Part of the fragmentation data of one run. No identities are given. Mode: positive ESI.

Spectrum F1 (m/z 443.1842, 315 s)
<pre>
160.9571: 13%
180.9659: 8%
196.9785: 8%
214.9904: 9%
239.1302: 20%
257.1414: 29%
275.1514: 28%
293.1653: 12%
361.1349: 29%
362.1425: 8%
379.1463: 100%
380.1518: 12%
397.1563: 29%
398.1619: 8%
</pre>

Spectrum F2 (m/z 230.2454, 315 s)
<pre>
198.0860: 20%
206.9447: 13%
212.1941: 9%
228.2705: 12%
230.2491: 100%
</pre>

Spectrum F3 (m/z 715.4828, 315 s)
<pre>
268.2624: 24%
269.2665: 6%
290.2430: 10%
335.3067: 11%
336.3016: 4%
367.1532: 4%
368.1529: 4%
371.3242: 5%
393.3101: 100%
394.3117: 29%
395.3202: 4%
712.3137: 6%
712.3885: 4%
713.3580: 7%
</pre>

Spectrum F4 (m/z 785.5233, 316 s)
<pre>
211.2015: 3%
268.2631: 100%
269.2650: 22%
270.2681: 5%
371.3265: 58%
372.3301: 13%
373.3311: 4%
399.1911: 2%
489.2391: 3%
538.3708: 3%
587.3519: 2%
651.3276: 3%
782.4316: 3%
783.4393: 6%
</pre>

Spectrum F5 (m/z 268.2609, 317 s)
<pre>
95.0877: 5%
98.9831: 6%
105.0289: 5%
109.0605: 5%
109.1021: 5%
169.0482: 6%
177.1254: 5%
179.1015: 5%
206.0891: 6%
209.1950: 5%
214.1434: 5%
245.0891: 5%
261.1116: 6%
268.2635: 100%
</pre>

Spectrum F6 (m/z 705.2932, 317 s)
<pre>
166.9674: 17%
268.2630: 14%
288.2465: 22%
340.9669: 18%
367.1519: 28%
383.1298: 20%
402.1430: 18%
479.3107: 18%
505.1219: 15%
583.2895: 24%
702.3882: 15%
703.3839: 16%
703.4214: 15%
705.2981: 100%
</pre>

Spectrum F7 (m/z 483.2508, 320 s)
<pre>
160.9577: 9%
179.1044: 12%
210.0943: 7%
239.1278: 17%
257.1421: 8%
289.2715: 8%
361.0943: 9%
361.1350: 12%
379.1510: 31%
380.1526: 9%
397.1551: 13%
420.1734: 9%
481.2733: 25%
483.2567: 100%
</pre>

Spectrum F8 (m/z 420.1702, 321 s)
<pre>
145.0161: 28%
195.0803: 28%
210.9981: 39%
257.1429: 40%
319.2837: 35%
321.1655: 29%
361.1318: 40%
370.1486: 35%
370.6605: 29%
377.1914: 32%
379.1439: 100%
388.1562: 32%
397.1601: 30%
403.2774: 32%
</pre>

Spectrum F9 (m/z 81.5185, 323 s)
<pre>
79.0168: 100%
79.3989: 17%
79.5178: 65%
</pre>

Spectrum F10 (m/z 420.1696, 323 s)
<pre>
165.0866: 34%
177.0485: 32%
234.9270: 32%
239.1278: 47%
273.1100: 31%
300.2043: 31%
332.1539: 45%
378.6652: 32%
379.1501: 100%
381.1518: 32%
397.1526: 43%
397.1668: 38%
397.3004: 37%
401.7279: 37%
</pre>

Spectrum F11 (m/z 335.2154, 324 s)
<pre>
135.1201: 18%
145.0808: 16%
179.0643: 17%
179.9629: 17%
181.0968: 16%
207.0933: 18%
219.0790: 16%
283.2205: 16%
291.2073: 16%
313.1483: 18%
316.1313: 16%
319.2174: 16%
333.2068: 25%
335.2164: 100%
</pre>

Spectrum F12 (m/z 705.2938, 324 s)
<pre>
123.0463: 23%
222.1296: 21%
365.1368: 35%
367.1485: 19%
461.2894: 20%
505.1204: 19%
523.1339: 20%
538.3941: 20%
583.2905: 31%
649.2622: 20%
702.4426: 25%
703.3391: 23%
703.3864: 29%
705.2972: 100%
</pre>

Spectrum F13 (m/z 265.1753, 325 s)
<pre>
108.0943: 12%
109.1085: 22%
109.8769: 18%
135.1202: 21%
154.9943: 21%
159.1147: 17%
166.1319: 23%
207.1451: 21%
225.1807: 21%
249.1409: 17%
249.2352: 12%
265.1744: 100%
</pre>

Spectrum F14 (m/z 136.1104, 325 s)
<pre>
126.0404: 12%
136.1099: 100%
</pre>

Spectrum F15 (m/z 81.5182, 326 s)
<pre>
79.0151: 100%
79.5144: 33%
</pre>

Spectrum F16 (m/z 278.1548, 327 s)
<pre>
81.0712: 22%
95.0866: 100%
96.0872: 25%
109.0998: 40%
114.0825: 20%
121.1024: 30%
128.0151: 66%
173.9848: 19%
184.0846: 22%
213.9223: 24%
239.1281: 19%
246.9341: 23%
259.1985: 23%
278.1520: 75%
</pre>

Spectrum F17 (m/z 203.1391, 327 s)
<pre>
157.0127: 26%
166.0932: 13%
170.0071: 23%
183.0788: 22%
186.9771: 24%
203.1393: 100%
</pre>

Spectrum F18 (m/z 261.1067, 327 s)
<pre>
140.9893: 50%
203.1484: 72%
217.0395: 100%
218.2110: 18%
219.0437: 81%
227.1919: 59%
240.1170: 77%
243.2016: 54%
</pre>

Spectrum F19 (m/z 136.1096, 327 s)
<pre>
105.0718: 11%
120.0774: 3%
136.1105: 100%
</pre>

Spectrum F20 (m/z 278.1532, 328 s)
<pre>
81.0662: 34%
95.0823: 31%
107.0826: 27%
109.1042: 30%
128.0177: 100%
128.0458: 30%
134.0972: 50%
150.1368: 39%
151.1476: 37%
231.0873: 28%
244.2114: 27%
259.1697: 47%
261.2211: 39%
278.1566: 28%
</pre>

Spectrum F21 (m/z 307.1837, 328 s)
<pre>
136.9307: 70%
137.0099: 79%
139.9938: 64%
175.1129: 90%
176.0649: 77%
182.1214: 70%
189.0511: 70%
189.1059: 70%
190.0897: 89%
240.1047: 90%
259.0896: 75%
287.0754: 85%
288.1352: 100%
289.1868: 70%
</pre>

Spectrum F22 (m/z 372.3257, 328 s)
<pre>
83.0871: 4%
177.1096: 4%
211.2046: 5%
214.7702: 4%
263.0804: 5%
268.2624: 100%
268.3084: 4%
269.2639: 20%
288.1217: 4%
341.1260: 4%
348.2016: 4%
356.2216: 6%
370.1436: 4%
370.2603: 5%
</pre>

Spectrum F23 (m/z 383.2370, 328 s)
<pre>
141.1643: 21%
162.9980: 27%
189.0840: 22%
247.1375: 21%
265.1375: 19%
269.1679: 19%
282.2739: 42%
293.0580: 20%
311.1422: 21%
323.0945: 26%
365.2289: 19%
365.6924: 19%
381.2585: 51%
383.2378: 100%
</pre>

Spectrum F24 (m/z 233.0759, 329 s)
<pre>
109.1022: 26%
114.0315: 24%
130.9971: 16%
152.0842: 17%
168.1206: 12%
189.0977: 25%
194.1170: 32%
201.1055: 24%
208.0884: 24%
209.0657: 23%
209.0944: 25%
209.1146: 27%
229.0225: 26%
233.0776: 100%
</pre>

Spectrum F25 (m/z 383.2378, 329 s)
<pre>
165.0842: 35%
205.1788: 24%
313.1307: 27%
338.3416: 24%
345.1651: 33%
345.1961: 26%
353.1770: 26%
364.2854: 24%
365.2334: 40%
376.1948: 27%
381.2327: 40%
381.2491: 34%
381.2601: 51%
383.2410: 100%
</pre>

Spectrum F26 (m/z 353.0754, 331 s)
<pre>
113.0961: 88%
125.0946: 80%
133.0642: 88%
185.0876: 70%
195.0997: 71%
205.1245: 100%
256.9347: 88%
261.2241: 70%
278.2219: 94%
279.0457: 74%
283.0930: 81%
305.1870: 80%
326.1636: 88%
351.2068: 88%
</pre>

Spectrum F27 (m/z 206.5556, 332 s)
<pre>
105.0319: 100%
107.0393: 13%
125.9888: 10%
132.9702: 14%
141.9836: 10%
143.1384: 9%
146.0966: 15%
160.9897: 19%
179.0014: 23%
186.0427: 16%
195.0465: 69%
195.1331: 11%
197.0112: 19%
204.0498: 28%
</pre>

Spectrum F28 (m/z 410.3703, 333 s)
<pre>
123.1147: 8%
163.1490: 5%
268.0783: 5%
285.1530: 5%
333.3110: 8%
338.3381: 14%
348.3239: 17%
350.3337: 11%
358.3099: 6%
367.3615: 5%
376.3210: 29%
377.3194: 10%
393.3447: 5%
410.3736: 100%
</pre>

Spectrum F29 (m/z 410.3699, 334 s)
<pre>
171.1039: 13%
183.1030: 10%
338.3465: 19%
348.3272: 16%
349.3350: 12%
350.3446: 12%
367.1507: 14%
367.3658: 24%
368.3668: 9%
369.1512: 11%
376.3177: 46%
377.3229: 21%
393.3535: 11%
410.3740: 100%
</pre>

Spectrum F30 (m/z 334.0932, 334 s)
<pre>
105.0314: 19%
122.0856: 21%
149.0575: 86%
150.0587: 21%
161.9893: 19%
180.0030: 20%
216.1256: 22%
217.2008: 21%
277.1012: 23%
291.1327: 20%
296.3035: 22%
311.2178: 25%
326.1639: 21%
334.0968: 100%
</pre>

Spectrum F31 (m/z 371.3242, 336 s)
<pre>
95.0839: 16%
99.0803: 16%
125.0947: 17%
176.0941: 17%
204.1113: 16%
217.1452: 16%
255.2297: 43%
268.2619: 100%
269.2744: 55%
355.2487: 18%
369.1703: 22%
369.2193: 22%
369.2933: 17%
371.3214: 25%
</pre>

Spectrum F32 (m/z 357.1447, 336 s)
<pre>
95.0819: 9%
108.0693: 11%
155.1067: 10%
169.1026: 9%
187.0288: 8%
240.1632: 10%
263.0932: 9%
294.3266: 8%
308.1497: 9%
332.1952: 11%
332.6621: 8%
334.1884: 8%
355.1494: 25%
357.1478: 100%
</pre>

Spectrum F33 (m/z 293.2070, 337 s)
<pre>
93.0686: 59%
141.0886: 73%
168.9887: 58%
182.1938: 54%
185.0092: 54%
195.0526: 62%
257.0625: 72%
259.1280: 53%
275.2072: 60%
276.1081: 63%
277.2337: 56%
282.1598: 67%
291.1946: 58%
293.2067: 100%
</pre>

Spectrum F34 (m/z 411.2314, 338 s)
<pre>
96.0899: 8%
163.0016: 7%
185.1338: 7%
201.1513: 8%
253.1400: 7%
283.1100: 8%
339.3455: 8%
369.1555: 8%
376.3228: 22%
376.6582: 8%
387.1593: 7%
400.1860: 8%
409.2590: 10%
411.2352: 100%
</pre>

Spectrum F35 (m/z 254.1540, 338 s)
<pre>
85.0983: 22%
111.0168: 23%
111.1175: 20%
113.0666: 23%
128.0141: 100%
129.0176: 29%
149.0098: 20%
177.1679: 24%
195.1276: 20%
227.1229: 21%
232.0989: 23%
235.2141: 26%
252.1561: 22%
254.1572: 94%
</pre>

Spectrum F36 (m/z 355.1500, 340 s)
<pre>
91.0547: 6%
95.0819: 10%
109.0647: 6%
120.0686: 8%
132.0881: 5%
142.9388: 21%
144.9442: 8%
159.0216: 6%
218.1109: 5%
313.1839: 19%
314.1855: 7%
331.1869: 9%
353.2144: 9%
355.1527: 100%
</pre>

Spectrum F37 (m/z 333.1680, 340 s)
<pre>
105.0285: 16%
123.0794: 17%
149.0551: 17%
153.0872: 15%
161.1317: 16%
203.9604: 14%
207.1333: 15%
253.2126: 100%
267.0951: 15%
279.1423: 14%
282.1865: 15%
290.2198: 14%
299.2501: 15%
331.3240: 14%
</pre>

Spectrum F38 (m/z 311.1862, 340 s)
<pre>
85.1023: 100%
91.0520: 41%
99.0841: 53%
141.1311: 45%
151.1162: 52%
155.1429: 49%
161.1292: 45%
200.1272: 48%
201.0433: 46%
219.1114: 44%
227.2188: 45%
267.2317: 45%
293.2425: 44%
295.2275: 75%
</pre>

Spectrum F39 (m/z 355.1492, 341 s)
<pre>
95.0818: 10%
107.0846: 10%
113.0834: 10%
135.1176: 9%
139.1143: 10%
142.9357: 16%
167.0306: 9%
244.0680: 10%
263.1253: 9%
313.1827: 44%
331.1868: 32%
344.6598: 11%
353.1729: 17%
355.1529: 100%
</pre>

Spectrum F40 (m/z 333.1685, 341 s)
<pre>
149.0631: 18%
175.1469: 16%
177.1279: 16%
228.9801: 16%
253.1270: 21%
253.2135: 100%
254.2226: 23%
265.1371: 16%
273.1001: 17%
289.1559: 17%
293.0712: 16%
295.1225: 15%
331.1189: 16%
331.1824: 24%
</pre>

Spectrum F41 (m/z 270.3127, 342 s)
<pre>
95.0883: 7%
97.1012: 5%
111.0818: 5%
114.1165: 5%
151.1676: 5%
155.1057: 5%
158.1870: 5%
205.1931: 6%
208.1774: 5%
228.0928: 6%
254.2209: 7%
258.1358: 7%
260.1831: 6%
270.3148: 100%
</pre>

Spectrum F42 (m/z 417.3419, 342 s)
<pre>
111.0797: 8%
157.1025: 8%
181.1584: 8%
240.0985: 7%
285.2304: 8%
306.7434: 8%
315.2262: 9%
335.0586: 8%
337.1895: 8%
355.2621: 11%
383.2610: 7%
415.2770: 16%
415.7462: 7%
417.3428: 100%
</pre>

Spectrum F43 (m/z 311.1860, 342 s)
<pre>
85.1011: 89%
111.1133: 100%
126.0559: 81%
135.1085: 76%
161.0130: 84%
209.0541: 89%
228.0958: 91%
281.1611: 85%
289.1495: 90%
291.1632: 81%
292.2021: 76%
293.2165: 95%
305.1873: 77%
311.1890: 87%
</pre>

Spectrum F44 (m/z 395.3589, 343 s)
<pre>
116.0711: 8%
182.9928: 9%
197.2006: 30%
205.2018: 9%
311.8750: 8%
347.1924: 9%
355.1526: 22%
357.1513: 10%
372.1428: 9%
377.3545: 25%
378.3521: 15%
388.7394: 8%
393.2217: 24%
395.3627: 100%
</pre>

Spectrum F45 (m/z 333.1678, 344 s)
<pre>
97.0993: 64%
163.0882: 56%
218.0995: 70%
219.1732: 68%
226.2542: 64%
232.1021: 56%
253.2126: 100%
303.1882: 60%
311.1514: 55%
313.1451: 57%
315.1805: 56%
326.1642: 65%
331.1541: 87%
331.2006: 89%
</pre>

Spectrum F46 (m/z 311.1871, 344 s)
<pre>
85.0978: 70%
91.0521: 100%
99.1208: 92%
141.1279: 60%
143.0029: 55%
147.0607: 55%
171.1145: 70%
191.1092: 57%
255.1804: 57%
266.1075: 56%
268.2652: 61%
293.2127: 80%
295.2052: 60%
297.6895: 70%
</pre>

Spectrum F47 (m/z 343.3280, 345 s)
<pre>
157.0886: 22%
162.9985: 37%
163.0807: 38%
183.1114: 22%
240.2330: 30%
255.2358: 39%
275.1504: 22%
279.1894: 23%
282.2790: 100%
283.2882: 33%
284.2849: 23%
326.3047: 34%
332.6954: 26%
343.3300: 48%
</pre>

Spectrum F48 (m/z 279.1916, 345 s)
<pre>
109.0940: 47%
112.1227: 38%
125.0593: 38%
147.1138: 47%
151.1434: 40%
168.0770: 40%
207.1739: 35%
219.1671: 33%
219.1914: 37%
237.9389: 38%
258.1106: 35%
263.2390: 32%
277.1381: 37%
279.1926: 100%
</pre>

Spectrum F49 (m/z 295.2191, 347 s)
<pre>
109.1147: 62%
145.1026: 66%
158.0995: 58%
169.1002: 56%
203.9039: 46%
233.0461: 60%
243.0963: 65%
243.1522: 77%
247.2534: 58%
261.2213: 85%
273.1006: 57%
277.2174: 100%
293.1740: 48%
293.2047: 51%
</pre>

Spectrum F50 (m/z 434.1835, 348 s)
<pre>
225.1490: 29%
242.1535: 36%
243.1632: 31%
261.1806: 27%
287.1800: 30%
297.2454: 32%
313.2017: 51%
331.2169: 71%
355.2811: 85%
393.1601: 97%
394.1695: 38%
411.1753: 100%
412.1756: 29%
425.2468: 25%
</pre>

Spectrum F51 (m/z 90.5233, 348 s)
<pre>
79.0158: 90%
79.0836: 3%
79.9942: 17%
88.0234: 100%
88.8717: 5%
</pre>

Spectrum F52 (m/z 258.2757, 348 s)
<pre>
85.1056: 11%
91.0710: 9%
125.0612: 12%
135.0460: 10%
140.1068: 10%
179.1841: 13%
206.1292: 11%
221.1921: 9%
228.1623: 11%
239.2018: 11%
240.2866: 10%
253.9797: 10%
256.2993: 10%
258.2760: 100%
</pre>

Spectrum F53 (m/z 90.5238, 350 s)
<pre>
79.0159: 100%
79.0536: 10%
88.0015: 51%
88.0206: 47%
88.0780: 18%
89.0201: 45%
</pre>

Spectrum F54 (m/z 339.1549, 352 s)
<pre>
128.0186: 7%
137.1286: 8%
142.9366: 49%
143.9324: 7%
153.1290: 7%
163.1438: 7%
167.0435: 8%
295.1363: 7%
298.2043: 9%
318.1443: 9%
337.1068: 8%
337.1930: 11%
337.2295: 12%
339.1577: 100%
</pre>

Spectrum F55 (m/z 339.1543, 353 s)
<pre>
109.0999: 4%
111.0732: 4%
121.0453: 5%
123.0770: 4%
142.9377: 36%
143.9347: 4%
170.1055: 4%
207.1389: 5%
237.2204: 4%
271.1138: 4%
299.9319: 4%
318.1512: 6%
337.1030: 10%
339.1567: 100%
</pre>

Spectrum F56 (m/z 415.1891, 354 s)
<pre>
81.0675: 13%
85.1000: 14%
136.9211: 44%
154.9326: 28%
191.1721: 14%
253.1364: 17%
333.1406: 23%
334.6685: 14%
351.1497: 66%
369.1622: 100%
371.1686: 20%
387.1753: 31%
393.1784: 13%
413.3319: 27%
</pre>

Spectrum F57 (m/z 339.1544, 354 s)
<pre>
123.0770: 6%
142.9375: 21%
175.1126: 7%
223.1777: 7%
229.7878: 7%
260.0094: 6%
296.2942: 11%
297.1876: 9%
310.2035: 8%
319.2134: 7%
322.3038: 6%
337.1055: 16%
337.2341: 10%
339.1569: 100%
</pre>

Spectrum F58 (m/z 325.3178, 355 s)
<pre>
125.1056: 2%
128.0050: 2%
133.0848: 2%
137.0935: 2%
147.1255: 2%
209.1574: 2%
251.1454: 2%
255.1893: 2%
263.2026: 2%
281.2950: 8%
298.9296: 2%
303.2914: 2%
305.2042: 2%
325.3193: 100%
</pre>

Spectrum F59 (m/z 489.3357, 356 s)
<pre>
222.9706: 6%
239.1477: 6%
383.1572: 6%
384.1480: 6%
401.1682: 7%
407.3329: 18%
408.3386: 7%
419.1782: 6%
423.1890: 5%
437.1908: 8%
442.1989: 6%
487.2296: 33%
487.3431: 6%
489.3400: 100%
</pre>

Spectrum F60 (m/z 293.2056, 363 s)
<pre>
141.0885: 10%
149.0183: 10%
149.0364: 12%
150.0197: 13%
165.9906: 11%
201.1646: 9%
212.1125: 9%
241.0708: 13%
254.1414: 13%
268.2444: 15%
271.1533: 14%
277.2004: 9%
279.1023: 10%
293.2066: 100%
</pre>

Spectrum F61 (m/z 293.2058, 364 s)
<pre>
120.8331: 11%
149.0170: 11%
174.0477: 9%
210.0565: 18%
221.1162: 20%
247.0840: 10%
247.2122: 13%
271.1204: 15%
275.1893: 19%
276.1211: 13%
282.1227: 18%
284.1589: 20%
291.1833: 12%
293.2075: 100%
</pre>

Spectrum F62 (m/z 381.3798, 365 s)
<pre>
109.1041: 10%
127.0925: 10%
128.1064: 11%
142.9348: 11%
237.2143: 10%
250.0429: 13%
322.3085: 100%
323.3157: 21%
339.1585: 81%
340.1587: 10%
347.2548: 10%
363.6776: 10%
379.2466: 23%
381.3829: 67%
</pre>

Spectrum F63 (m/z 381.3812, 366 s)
<pre>
111.1070: 20%
147.0557: 21%
223.0948: 17%
299.1607: 20%
319.2744: 22%
322.3114: 95%
323.3079: 36%
339.1557: 100%
340.1572: 43%
341.1564: 26%
342.2076: 18%
379.1941: 18%
379.2471: 70%
381.3851: 57%
</pre>

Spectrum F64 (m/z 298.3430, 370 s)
<pre>
93.0550: 7%
97.0987: 7%
109.1019: 10%
118.0883: 7%
125.9797: 7%
141.1309: 8%
163.1464: 7%
186.2184: 9%
212.1064: 8%
223.1003: 8%
252.2117: 8%
281.2487: 7%
283.1048: 7%
298.3442: 100%
</pre>

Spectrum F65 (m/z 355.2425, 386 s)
<pre>
102.0681: 2%
113.1301: 2%
207.1421: 3%
221.1313: 2%
233.1614: 2%
236.1093: 2%
271.1994: 2%
288.9364: 2%
295.1639: 2%
333.2760: 2%
339.2796: 2%
348.2202: 2%
353.3516: 15%
355.2458: 100%
</pre>

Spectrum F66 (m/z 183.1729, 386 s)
<pre>
81.0672: 61%
83.0857: 43%
84.0897: 31%
85.0579: 34%
85.1012: 100%
95.0833: 81%
98.9990: 34%
99.0782: 37%
109.1001: 36%
113.1301: 35%
124.1238: 37%
165.1354: 45%
165.1635: 28%
183.1717: 61%
</pre>

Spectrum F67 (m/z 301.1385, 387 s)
<pre>
90.0484: 11%
91.0484: 10%
109.1064: 10%
151.1458: 9%
175.0078: 9%
184.1145: 12%
210.0483: 9%
247.2410: 17%
265.2557: 10%
275.1536: 9%
279.1128: 9%
283.2578: 10%
299.2024: 11%
301.1398: 100%
</pre>

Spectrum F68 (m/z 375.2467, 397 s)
<pre>
125.0992: 6%
163.1085: 5%
195.1184: 6%
269.1257: 6%
289.1396: 6%
317.6765: 5%
324.1868: 7%
334.1925: 8%
337.6688: 6%
353.1861: 5%
354.2404: 7%
359.2097: 6%
373.3568: 8%
375.2508: 100%
</pre>

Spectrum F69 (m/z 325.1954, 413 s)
<pre>
131.0836: 9%
185.1257: 7%
201.0941: 10%
235.1591: 8%
272.1473: 9%
279.1058: 10%
281.0476: 9%
286.1453: 6%
303.2884: 9%
309.3037: 8%
314.1387: 9%
323.2339: 12%
323.2621: 8%
325.1984: 100%
</pre>

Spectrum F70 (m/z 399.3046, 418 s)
<pre>
139.1430: 3%
143.1293: 4%
150.0713: 3%
209.1380: 3%
252.1567: 3%
283.2881: 3%
311.2952: 5%
315.1279: 3%
358.2399: 3%
359.1913: 3%
361.2235: 3%
381.2967: 3%
397.1964: 4%
399.3084: 100%
</pre>

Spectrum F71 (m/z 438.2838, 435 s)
<pre>
119.0893: 6%
133.0916: 7%
174.1424: 6%
177.1122: 6%
232.1261: 8%
286.1622: 6%
311.2494: 6%
334.8983: 7%
373.2399: 7%
394.7580: 6%
415.1905: 6%
436.3064: 10%
436.7496: 6%
438.2871: 100%
</pre>

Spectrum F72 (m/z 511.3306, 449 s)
<pre>
89.0745: 4%
150.1295: 4%
180.1019: 5%
249.1219: 4%
395.2328: 5%
397.2651: 9%
398.2857: 6%
422.7881: 6%
455.2931: 4%
473.2734: 4%
490.3142: 6%
497.8168: 5%
500.8651: 5%
511.3347: 100%
</pre>

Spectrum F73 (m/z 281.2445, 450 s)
<pre>
81.0659: 27%
97.0987: 54%
111.1158: 40%
125.0919: 25%
135.1167: 36%
155.1035: 28%
167.1375: 26%
175.1501: 36%
179.1423: 25%
243.2330: 30%
245.2316: 77%
263.2369: 100%
264.2383: 22%
281.2480: 44%
</pre>

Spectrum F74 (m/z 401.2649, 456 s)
<pre>
90.0636: 4%
113.1409: 4%
115.0734: 4%
146.0946: 4%
171.1387: 23%
172.1408: 4%
177.1159: 5%
221.1435: 4%
296.2802: 4%
340.3516: 4%
382.2845: 5%
384.2404: 4%
399.3083: 8%
401.2694: 100%
</pre>

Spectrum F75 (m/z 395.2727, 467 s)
<pre>
111.0774: 8%
133.0964: 7%
189.0455: 6%
189.1604: 6%
197.1977: 10%
199.1453: 7%
201.1392: 12%
203.1738: 8%
229.1729: 8%
315.2083: 9%
355.3532: 8%
393.2067: 15%
393.3066: 7%
395.2737: 100%
</pre>

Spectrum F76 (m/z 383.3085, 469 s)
<pre>
114.0848: 7%
142.1285: 5%
180.1048: 7%
182.0894: 6%
197.1375: 8%
251.1746: 5%
296.1018: 6%
313.2019: 7%
339.3460: 6%
340.2815: 5%
360.2140: 6%
381.2594: 6%
381.3254: 12%
383.3119: 100%
</pre>

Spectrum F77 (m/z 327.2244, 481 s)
<pre>
130.0920: 12%
135.1178: 14%
153.1243: 9%
210.1895: 11%
241.9680: 13%
247.2251: 15%
249.2476: 9%
267.2547: 9%
282.2707: 11%
283.7669: 9%
284.2952: 23%
285.2957: 11%
325.2697: 12%
327.2277: 100%
</pre>

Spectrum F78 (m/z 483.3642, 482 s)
<pre>
97.1020: 11%
125.0957: 36%
126.0985: 11%
171.1354: 10%
172.1148: 8%
189.1206: 10%
215.1527: 10%
239.2343: 9%
270.1617: 10%
275.1107: 9%
481.2854: 10%
481.3660: 63%
481.5710: 10%
483.3685: 100%
</pre>

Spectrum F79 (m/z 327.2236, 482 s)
<pre>
109.0960: 15%
126.0985: 16%
201.1255: 14%
217.1658: 14%
247.2253: 13%
257.2543: 17%
265.2415: 13%
266.2667: 14%
282.2925: 20%
284.2920: 13%
285.2941: 18%
299.3057: 17%
325.2879: 15%
327.2255: 100%
</pre>

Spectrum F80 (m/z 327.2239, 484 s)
<pre>
95.0842: 26%
133.0831: 24%
239.2426: 24%
266.2542: 23%
282.1673: 19%
282.2826: 23%
284.2740: 20%
284.2997: 40%
285.2850: 20%
286.2977: 27%
299.2629: 25%
303.2928: 18%
325.3387: 27%
327.2282: 100%
</pre>

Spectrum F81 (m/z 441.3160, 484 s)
<pre>
121.0984: 5%
237.2214: 6%
295.2946: 6%
313.2197: 7%
313.2831: 5%
321.3091: 6%
401.2924: 6%
403.2986: 6%
420.8232: 7%
421.3255: 5%
423.3829: 6%
425.3221: 5%
439.3141: 12%
441.3214: 100%
</pre>

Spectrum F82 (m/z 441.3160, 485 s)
<pre>
83.0854: 15%
107.9681: 17%
125.0882: 13%
135.1188: 15%
151.1483: 12%
231.2207: 12%
243.2051: 11%
352.3104: 14%
384.2167: 13%
399.2878: 16%
426.2784: 12%
439.3106: 12%
439.3344: 22%
441.3150: 100%
</pre>

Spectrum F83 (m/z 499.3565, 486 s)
<pre>
95.0471: 3%
146.0920: 2%
158.9590: 2%
176.1152: 3%
226.9531: 5%
322.2081: 3%
381.2766: 6%
424.2965: 3%
480.4450: 3%
481.3776: 3%
496.3233: 5%
496.3652: 5%
497.3626: 8%
499.3610: 100%
</pre>

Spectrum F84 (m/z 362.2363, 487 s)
<pre>
149.0197: 10%
158.9607: 9%
170.9947: 9%
188.1138: 9%
226.9505: 23%
229.0919: 8%
229.1703: 10%
265.1506: 8%
290.0947: 7%
291.1635: 9%
315.2303: 7%
341.6926: 12%
346.2733: 8%
362.2403: 100%
</pre>

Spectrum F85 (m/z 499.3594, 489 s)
<pre>
205.1932: 15%
226.9494: 14%
257.8066: 12%
313.2295: 14%
339.2957: 14%
362.9308: 15%
381.2795: 13%
415.3245: 13%
425.3279: 15%
481.3907: 19%
496.3344: 38%
496.8376: 46%
497.3487: 49%
499.3630: 100%
</pre>

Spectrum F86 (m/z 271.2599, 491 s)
<pre>
89.0595: 65%
97.0639: 63%
99.1198: 61%
101.0616: 100%
109.0959: 67%
127.9646: 80%
129.9807: 37%
134.9998: 24%
139.1050: 73%
158.9613: 48%
163.1464: 75%
209.1778: 56%
</pre>

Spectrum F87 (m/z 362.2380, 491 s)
<pre>
90.9742: 6%
99.1156: 6%
139.0933: 6%
149.0146: 6%
158.9671: 8%
226.9494: 13%
247.1295: 6%
248.1332: 5%
262.1578: 5%
265.1406: 5%
300.2424: 8%
334.3193: 7%
345.1664: 6%
362.2387: 100%
</pre>

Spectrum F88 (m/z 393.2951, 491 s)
<pre>
132.9863: 23%
145.1096: 23%
147.0508: 33%
149.0192: 47%
159.1144: 32%
177.1572: 27%
327.2231: 45%
351.2757: 25%
353.1881: 27%
353.2517: 23%
374.8140: 21%
391.2526: 29%
391.3134: 35%
393.2961: 100%
</pre>

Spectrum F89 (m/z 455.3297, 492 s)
<pre>
214.1374: 5%
261.1821: 3%
275.1627: 5%
325.0681: 4%
386.2312: 4%
395.3350: 4%
413.2583: 7%
415.2750: 4%
415.3561: 5%
437.3481: 4%
452.8072: 6%
453.2774: 6%
453.3309: 22%
455.3342: 100%
</pre>

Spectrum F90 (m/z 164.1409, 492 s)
<pre>
135.1060: 16%
164.1437: 100%
</pre>

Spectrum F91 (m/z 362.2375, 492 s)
<pre>
90.9772: 9%
97.1010: 8%
99.1151: 7%
158.9627: 23%
176.9769: 9%
212.2485: 8%
226.9483: 23%
247.1245: 8%
295.9400: 8%
297.8433: 9%
305.2529: 7%
342.3027: 7%
360.3262: 7%
362.2401: 100%
</pre>

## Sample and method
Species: Homo sapiens
Acquired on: maXis
Extract: ethanol-water (1:1)
Material: hand skin swab
Method: maXis Impact, ESI positive
Time: 4 months after first collection (Time2)
Dataset: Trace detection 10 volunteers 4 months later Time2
